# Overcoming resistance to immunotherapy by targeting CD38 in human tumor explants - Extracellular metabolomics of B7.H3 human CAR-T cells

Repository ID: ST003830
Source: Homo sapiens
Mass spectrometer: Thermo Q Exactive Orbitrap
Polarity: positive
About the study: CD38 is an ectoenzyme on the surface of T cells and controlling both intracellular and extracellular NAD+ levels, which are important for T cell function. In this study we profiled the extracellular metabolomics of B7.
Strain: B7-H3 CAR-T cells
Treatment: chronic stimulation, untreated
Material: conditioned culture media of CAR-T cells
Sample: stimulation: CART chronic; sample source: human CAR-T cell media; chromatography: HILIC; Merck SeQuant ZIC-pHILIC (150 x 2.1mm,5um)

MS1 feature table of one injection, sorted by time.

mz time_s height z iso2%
184.061 268 6.5e5 - -
198.077 268 6.1e5 - -
267.109 268 6.1e5 - -
176.071 268 5.7e5 - -
437.150 268 5.2e5 - -
253.131 268 5.0e5 - -
206.103 268 4.3e5 - -
217.119 268 4.0e5 - -
157.061 268 4.0e5 - -
215.049 268 3.9e5 - -
192.087 268 3.4e5 - -
352.936 268 3.4e5 - -
467.196 269 1.0e6 - -
156.077 269 9.3e5 - -
370.154 269 8.2e5 - -
166.050 269 5.4e5 - -
159.092 269 4.4e5 - -
148.087 269 4.2e5 - -
306.128 269 3.5e5 - -
86.071 270 1.4e6 - -
261.108 270 1.1e6 - -
210.134 270 7.8e5 - -
181.080 270 5.2e5 - -
506.208 270 3.2e5 - -
114.061 271 3.3e6 - -
422.186 271 2.9e6 1 -
139.087 271 2.1e6 - -
173.092 271 2.0e6 - -
403.183 271 1.4e6 - -
183.094 271 1.1e6 - -
261.071 271 8.1e5 - -
114.033 272 2.0e6 - -
333.177 272 1.0e6 - -
488.158 272 4.5e5 - -
366.152 272 3.3e5 - -
114.098 273 2.5e6 - -
114.074 273 1.1e6 - -
312.150 273 6.2e5 - -
208.100 273 3.5e5 - -
169.134 274 2.6e6 - -
